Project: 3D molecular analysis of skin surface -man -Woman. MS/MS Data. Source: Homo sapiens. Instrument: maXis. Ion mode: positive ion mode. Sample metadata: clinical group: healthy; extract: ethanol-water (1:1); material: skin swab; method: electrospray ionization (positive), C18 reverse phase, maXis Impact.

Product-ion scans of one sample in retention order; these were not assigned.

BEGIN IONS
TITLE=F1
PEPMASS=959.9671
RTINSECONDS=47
169.050 33
330.837 32
366.142 25
428.112 33
684.288 38
710.886 37
777.185 27
869.772 22
880.092 24
959.963 100
END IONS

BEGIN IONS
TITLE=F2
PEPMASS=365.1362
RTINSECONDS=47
165.063 62
203.888 53
215.096 100
310.114 77
315.942 85
342.173 57
360.788 28
363.177 94
363.291 74
END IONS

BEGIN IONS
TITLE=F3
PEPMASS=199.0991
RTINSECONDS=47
99.075 40
100.940 39
128.946 25
138.956 41
182.969 100
END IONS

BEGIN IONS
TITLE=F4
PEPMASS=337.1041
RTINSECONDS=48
131.002 36
189.961 35
244.044 34
286.896 19
297.147 19
299.292 35
303.303 39
313.213 26
335.173 37
337.106 100
END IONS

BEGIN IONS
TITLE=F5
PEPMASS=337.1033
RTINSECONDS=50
172.212 24
219.170 30
229.098 22
243.224 29
261.886 34
287.811 26
293.222 30
313.217 24
319.091 26
337.102 100
END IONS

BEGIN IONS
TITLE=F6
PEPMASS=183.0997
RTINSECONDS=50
97.971 38
113.963 37
125.991 36
140.044 45
141.959 71
142.951 34
147.076 39
149.069 31
159.972 29
183.099 100
END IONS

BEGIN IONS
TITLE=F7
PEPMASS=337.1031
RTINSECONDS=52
135.026 24
225.111 26
255.938 22
277.054 16
305.097 15
313.139 14
317.213 22
335.254 21
337.106 100
END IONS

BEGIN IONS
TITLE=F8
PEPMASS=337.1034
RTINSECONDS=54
131.848 11
170.160 13
173.093 11
249.025 10
295.218 10
297.023 9
300.874 9
318.096 10
335.236 10
337.105 100
END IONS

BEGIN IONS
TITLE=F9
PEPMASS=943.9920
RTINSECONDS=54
335.115 5
365.141 15
436.317 23
621.920 17
632.903 17
790.743 25
942.320 14
943.978 100
END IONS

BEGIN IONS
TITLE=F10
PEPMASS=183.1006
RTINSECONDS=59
97.970 68
124.053 33
141.960 100
156.140 9
157.101 33
167.071 32
181.073 29
183.102 36
END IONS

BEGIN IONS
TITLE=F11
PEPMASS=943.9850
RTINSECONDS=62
239.076 83
420.907 74
565.875 76
627.063 100
658.503 89
718.287 59
833.530 87
853.926 67
867.273 85
941.471 100
END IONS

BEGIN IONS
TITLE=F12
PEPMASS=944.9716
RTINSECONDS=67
383.984 95
478.434 91
573.209 65
622.785 73
642.847 45
655.056 100
700.861 47
828.104 56
903.373 55
941.045 82
END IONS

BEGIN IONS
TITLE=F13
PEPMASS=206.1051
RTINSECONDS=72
118.065 36
128.984 36
144.084 32
146.058 46
148.009 35
185.977 36
187.100 33
188.030 39
188.071 100
189.070 35
END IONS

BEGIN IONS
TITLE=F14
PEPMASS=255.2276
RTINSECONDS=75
111.078 100
112.873 75
140.917 81
146.071 69
149.125 90
171.106 63
192.135 67
194.978 85
197.038 62
198.914 94
END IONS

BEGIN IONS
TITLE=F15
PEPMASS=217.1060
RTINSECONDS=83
115.056 38
154.112 28
156.967 34
162.942 50
172.021 42
178.072 29
193.938 42
215.087 42
215.122 35
217.105 100
END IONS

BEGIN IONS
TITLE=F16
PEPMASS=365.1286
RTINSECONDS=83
183.103 100
184.966 75
184.991 78
204.076 93
211.081 85
214.044 93
301.106 83
305.247 76
307.972 76
345.236 75
END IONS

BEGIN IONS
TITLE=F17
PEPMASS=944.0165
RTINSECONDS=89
298.876 61
313.048 65
365.157 73
412.938 78
520.455 100
654.613 63
747.670 67
849.727 73
893.357 80
937.282 69
END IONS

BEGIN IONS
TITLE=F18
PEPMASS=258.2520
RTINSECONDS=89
101.062 100
178.174 33
184.975 77
219.058 71
226.047 52
226.131 63
244.125 71
END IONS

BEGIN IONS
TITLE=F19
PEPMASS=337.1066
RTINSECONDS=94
125.967 20
181.046 15
189.079 17
252.125 14
256.120 14
267.188 23
276.895 20
311.189 16
335.192 20
337.103 100
END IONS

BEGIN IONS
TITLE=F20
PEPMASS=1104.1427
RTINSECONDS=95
162.960 29
181.084 28
183.098 100
184.098 26
771.906 27
775.543 38
902.451 32
942.711 28
956.394 38
972.961 30
END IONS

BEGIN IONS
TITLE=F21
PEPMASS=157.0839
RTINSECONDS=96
105.067 32
124.004 31
134.938 25
141.960 77
157.082 100
END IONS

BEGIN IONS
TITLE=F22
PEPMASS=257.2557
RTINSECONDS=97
126.027 74
129.059 100
139.108 70
162.004 100
215.206 66
217.121 77
217.987 79
237.205 75
255.118 66
255.232 58
END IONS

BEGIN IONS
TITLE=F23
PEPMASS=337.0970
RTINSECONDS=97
149.057 75
201.183 69
225.094 84
257.083 100
263.131 67
273.797 41
277.213 75
280.120 61
299.165 76
301.165 84
END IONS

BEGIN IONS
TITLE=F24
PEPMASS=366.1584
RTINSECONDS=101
164.057 85
188.068 63
251.260 62
271.237 100
285.294 96
299.192 90
315.111 77
341.986 73
350.828 58
361.253 58
END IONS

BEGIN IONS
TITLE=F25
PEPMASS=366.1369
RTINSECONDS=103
105.031 89
163.115 70
211.049 68
221.119 86
256.981 73
287.993 88
300.012 80
326.903 75
360.202 75
366.142 100
END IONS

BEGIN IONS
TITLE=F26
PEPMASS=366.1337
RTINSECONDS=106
194.004 60
284.921 100
285.141 69
286.219 77
295.191 63
295.229 77
323.153 69
341.239 92
343.168 96
363.268 65
END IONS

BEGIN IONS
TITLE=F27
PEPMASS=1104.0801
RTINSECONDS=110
183.097 100
187.059 19
444.181 13
661.387 19
683.591 13
715.915 21
803.483 13
944.002 14
979.373 17
1039.915 15
END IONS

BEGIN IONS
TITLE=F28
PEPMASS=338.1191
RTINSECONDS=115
173.985 61
200.165 100
227.153 57
232.988 99
240.093 67
250.287 62
252.230 64
321.210 59
322.210 62
336.159 71
END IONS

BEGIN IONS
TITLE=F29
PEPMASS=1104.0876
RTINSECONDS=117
133.053 27
183.098 100
184.107 23
751.266 30
796.772 37
827.582 33
890.848 34
899.029 37
1003.305 23
1029.358 30
END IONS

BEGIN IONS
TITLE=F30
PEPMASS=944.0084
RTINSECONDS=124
250.136 12
278.972 10
362.988 11
625.973 14
678.999 8
713.681 11
786.871 7
789.598 6
888.973 10
943.999 100
END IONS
